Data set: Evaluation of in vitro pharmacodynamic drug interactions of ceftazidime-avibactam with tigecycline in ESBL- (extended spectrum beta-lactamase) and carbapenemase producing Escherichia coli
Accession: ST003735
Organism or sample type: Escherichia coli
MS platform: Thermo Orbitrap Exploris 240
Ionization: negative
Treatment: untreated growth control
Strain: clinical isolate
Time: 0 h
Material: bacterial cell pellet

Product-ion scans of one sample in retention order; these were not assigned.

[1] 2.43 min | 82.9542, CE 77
x <- c(82.9543, 66.9594, 50.9644)
h <- c(100, 11, 1)

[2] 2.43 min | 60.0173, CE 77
x <- c(60.0173, 59.9855)
h <- c(100, 1)

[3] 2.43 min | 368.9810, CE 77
x <- c(220.9520, 120.0694, 146.1728, 54.7343)
h <- c(100, 99, 96, 91)

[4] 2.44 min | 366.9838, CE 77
x <- c(82.9547, 68.7925, 291.9342, 76.8286)
h <- c(100, 52, 52, 47)

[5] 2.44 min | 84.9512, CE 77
x <- c(84.9514, 68.9564, 52.9615)
h <- c(100, 11, 2)

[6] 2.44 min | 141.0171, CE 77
x <- c(59.0140, 82.9545, 51.8347, 61.9902)
h <- c(100, 2, 1, 1)

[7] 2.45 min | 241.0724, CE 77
x <- c(184.0018, 241.0728, 79.9577, 197.1301, 59.0137)
h <- c(100, 47, 42, 20, 10)

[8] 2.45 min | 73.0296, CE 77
x <- c(73.0296)
h <- c(100)

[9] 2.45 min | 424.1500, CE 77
x <- c(82.9543, 66.9594, 131.1700, 313.0537, 165.0299)
h <- c(100, 11, 2, 2, 2)

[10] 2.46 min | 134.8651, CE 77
x <- c(134.8656, 92.0256, 65.0145, 66.0099, 99.9259, 80.9653, 129.8378, 75.0829, 76.9740)
h <- c(100, 68, 17, 10, 9, 8, 3, 2, 2)

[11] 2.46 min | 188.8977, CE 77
x <- c(82.9543, 66.9592)
h <- c(100, 7)

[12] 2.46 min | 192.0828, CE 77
x <- c(79.9575, 192.0831, 80.9657, 84.9518, 52.9016, 148.1214)
h <- c(100, 10, 6, 3, 3, 2)

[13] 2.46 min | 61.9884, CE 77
x <- c(61.9885, 45.9935)
h <- c(100, 9)

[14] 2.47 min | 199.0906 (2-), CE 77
x <- c(79.9575, 199.0911, 106.9810, 57.6462, 141.8076, 85.7722, 70.8408, 66.3492, 84.6393)
h <- c(100, 18, 8, 5, 5, 5, 5, 5, 5)

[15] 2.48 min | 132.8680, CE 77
x <- c(132.8681, 65.0147, 106.0414)
h <- c(100, 5, 3)

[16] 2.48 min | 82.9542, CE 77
x <- c(82.9543, 66.9594, 41.0146, 50.9644)
h <- c(100, 13, 2, 1)

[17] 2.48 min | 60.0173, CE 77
x <- c(60.0173, 59.9855)
h <- c(100, 1)

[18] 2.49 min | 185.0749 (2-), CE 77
x <- c(79.9575, 185.0744, 106.9813, 261.1540, 93.9731, 247.1371, 163.0435, 181.7138, 79.0252, 217.0674, 52.3314)
h <- c(100, 15, 5, 3, 2, 2, 2, 2, 2, 2, 2)

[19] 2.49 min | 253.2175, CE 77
x <- c(253.2173, 78.5599)
h <- c(100, 6)

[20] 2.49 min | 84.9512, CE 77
x <- c(84.9514, 68.9564, 52.9613)
h <- c(100, 10, 2)

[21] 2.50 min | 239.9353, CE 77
x <- c(133.9922, 80.9652, 79.9573, 220.5339)
h <- c(100, 76, 11, 9)

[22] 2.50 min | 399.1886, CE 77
x <- c(80.9654, 399.1877, 79.9576, 317.2177)
h <- c(100, 63, 45, 29)

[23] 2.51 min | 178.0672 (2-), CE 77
x <- c(79.9575, 106.9815, 90.4209, 254.2594, 50.1402, 164.2397, 195.7043, 53.6989, 121.9188, 62.9826, 332.7537, 111.1282, 56.1458, 56.5363)
h <- c(100, 11, 9, 8, 8, 8, 8, 7, 7, 7, 7, 7, 7, 7)

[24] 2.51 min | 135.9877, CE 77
x <- c(82.9611, 135.9875, 81.9531, 93.0291)
h <- c(100, 22, 13, 5)

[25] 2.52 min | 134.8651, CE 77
x <- c(134.8656, 92.0256, 80.9653, 65.0146, 81.9646, 79.9575, 66.0099, 99.9259, 81.9698, 133.0154, 41.0144)
h <- c(100, 62, 55, 14, 13, 9, 8, 5, 2, 2, 2)

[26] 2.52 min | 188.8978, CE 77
x <- c(82.9547, 143.6728, 88.8802, 67.1228, 99.4523)
h <- c(100, 40, 36, 35, 35)

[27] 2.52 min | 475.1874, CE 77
x <- c(133.9921, 80.9651, 74.2823, 386.3201, 66.4728, 137.7114)
h <- c(100, 91, 16, 15, 14, 11)

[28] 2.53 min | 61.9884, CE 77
x <- c(61.9885, 45.9936)
h <- c(100, 6)

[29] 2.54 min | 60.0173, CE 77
x <- c(60.0173, 59.9856, 59.0140)
h <- c(100, 1, 1)

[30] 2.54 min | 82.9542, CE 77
x <- c(82.9544, 66.9594, 41.0146, 41.9985, 40.0067, 50.9646)
h <- c(100, 13, 11, 3, 2, 2)

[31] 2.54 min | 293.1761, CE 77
x <- c(221.1550, 236.1057, 220.1474, 192.1159, 274.8807, 193.1599, 71.0142, 221.1825, 293.1777, 135.0324, 278.1292)
h <- c(100, 58, 42, 9, 6, 5, 4, 4, 3, 3, 2)

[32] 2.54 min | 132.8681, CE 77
x <- c(132.8681, 80.9654, 65.0146, 66.9303)
h <- c(100, 5, 3, 1)

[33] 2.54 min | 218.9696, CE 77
x <- c(133.9921, 80.9655, 79.9578, 61.9887, 189.0640)
h <- c(100, 79, 23, 16, 9)

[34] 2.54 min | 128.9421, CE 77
x <- c(128.9423, 79.9574, 98.9318, 66.9641, 54.0121, 124.0323, 73.9616)
h <- c(100, 28, 10, 6, 6, 5, 5)

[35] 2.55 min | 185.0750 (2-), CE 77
x <- c(79.9575, 185.0745, 106.9814, 93.9729, 300.3228, 80.9656, 68.2496, 188.7805, 156.6728, 63.9456, 171.1873)
h <- c(100, 10, 5, 2, 2, 2, 2, 2, 2, 2, 2)

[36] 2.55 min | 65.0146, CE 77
x <- c(65.0147, 57.0746)
h <- c(100, 1)

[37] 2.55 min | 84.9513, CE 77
x <- c(84.9514, 68.9565)
h <- c(100, 13)

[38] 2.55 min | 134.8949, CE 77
x <- c(92.0256, 80.9653, 134.8949, 65.0146, 81.9646, 79.9574, 66.0098, 99.9260)
h <- c(100, 90, 56, 25, 18, 11, 11, 5)

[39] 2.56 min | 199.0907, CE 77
x <- c(79.9575, 199.0907, 140.1586)
h <- c(100, 18, 8)

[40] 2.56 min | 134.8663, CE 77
x <- c(134.8657, 92.0255, 80.9653, 65.0147, 81.9648, 79.9576, 66.0097, 99.9257, 41.0146, 65.9985, 64.0066)
h <- c(100, 71, 61, 17, 11, 10, 6, 3, 3, 2, 2)

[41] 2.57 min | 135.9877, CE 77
x <- c(82.9611, 135.9871, 81.9535, 93.0288, 92.0263, 84.9967)
h <- c(100, 25, 12, 4, 3, 3)

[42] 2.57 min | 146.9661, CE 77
x <- c(61.9885, 45.9936, 109.8413, 118.2149)
h <- c(100, 5, 5, 4)

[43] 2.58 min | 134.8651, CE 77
x <- c(134.8657, 92.0256, 80.9653, 65.0147, 81.9645, 66.0098, 99.9260, 79.9574, 41.0145, 108.0203)
h <- c(100, 60, 45, 14, 11, 7, 6, 6, 2, 2)

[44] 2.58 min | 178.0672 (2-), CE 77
x <- c(79.9575, 178.0674, 210.2290, 98.0834, 142.6814, 249.3301, 276.8923, 183.1081)
h <- c(100, 10, 7, 6, 6, 6, 6, 6)

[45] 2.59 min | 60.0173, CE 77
x <- c(60.0173, 59.9854)
h <- c(100, 1)

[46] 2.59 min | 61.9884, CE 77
x <- c(61.9885, 45.9935)
h <- c(100, 8)

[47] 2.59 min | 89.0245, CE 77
x <- c(89.0247, 43.0192)
h <- c(100, 48)

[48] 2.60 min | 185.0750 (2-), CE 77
x <- c(79.9575, 185.0751, 93.9730, 106.9811, 122.0044, 80.9655, 247.1372, 261.1570, 233.1227, 301.2639, 275.1648, 83.0252, 55.5165, 129.0928, 163.0433, 57.3120, 54.8152, 306.8077)
h <- c(100, 20, 3, 3, 3, 3, 3, 2, 2, 2, 2, 2, 2, 2, 2, 2, 1, 1)

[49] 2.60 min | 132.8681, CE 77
x <- c(132.8681, 80.9653, 77.8778, 69.0900, 84.8687)
h <- c(100, 3, 2, 2, 1)

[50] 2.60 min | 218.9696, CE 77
x <- c(80.9655, 133.9924, 131.3683, 117.2515, 55.4951, 113.9072)
h <- c(100, 90, 32, 29, 27, 26)

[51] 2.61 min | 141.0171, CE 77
x <- c(59.0139, 76.9284, 78.1032)
h <- c(100, 1, 1)

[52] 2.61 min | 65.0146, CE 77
x <- c(65.0146, 50.9556)
h <- c(100, 1)

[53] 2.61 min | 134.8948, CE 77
x <- c(92.0256, 134.8947, 80.9653, 65.0146, 66.0099, 99.9261, 81.9646, 41.0144, 79.9574, 68.0253, 64.0747)
h <- c(100, 53, 27, 21, 10, 7, 4, 3, 2, 2, 2)

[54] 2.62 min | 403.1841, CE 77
x <- c(61.9885, 340.1879, 130.0878, 124.0174, 147.0257, 217.8348)
h <- c(100, 33, 31, 16, 15, 15)

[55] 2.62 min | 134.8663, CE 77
x <- c(134.8656, 92.0256, 65.0146, 80.9654, 66.0098, 99.9261, 81.9646, 41.0145)
h <- c(100, 83, 17, 11, 9, 5, 4, 2)

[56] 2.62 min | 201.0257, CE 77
x <- c(59.0139, 144.2378, 134.6237, 51.1939)
h <- c(100, 11, 11, 9)

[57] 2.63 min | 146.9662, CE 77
x <- c(61.9885, 41.0146, 45.9935, 63.9290, 119.0713, 124.9176)
h <- c(100, 4, 3, 3, 3, 3)

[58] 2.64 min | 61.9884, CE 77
x <- c(61.9885, 45.9935)
h <- c(100, 6)

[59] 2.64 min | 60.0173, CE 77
x <- c(60.0173)
h <- c(100)

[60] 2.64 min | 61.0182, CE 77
x <- c(61.0182, 43.0011)
h <- c(100, 1)

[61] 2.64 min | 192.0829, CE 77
x <- c(79.9575, 192.0831, 80.9656, 177.4723, 95.4354, 87.4652, 56.6731)
h <- c(100, 16, 10, 3, 3, 2, 2)

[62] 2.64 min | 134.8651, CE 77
x <- c(134.8656, 92.0256, 65.0147, 66.0100, 99.9261, 80.9655, 68.0255, 120.8927, 64.0070, 58.9927)
h <- c(100, 97, 24, 10, 4, 3, 2, 2, 2, 1)

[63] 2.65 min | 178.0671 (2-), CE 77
x <- c(79.9575, 178.0686, 110.0534, 168.9852, 72.7687, 53.9901, 93.9723, 163.0430, 173.9526, 269.9306, 168.7359, 171.8439, 128.6524)
h <- c(100, 8, 7, 6, 6, 5, 5, 5, 5, 5, 5, 5, 4)
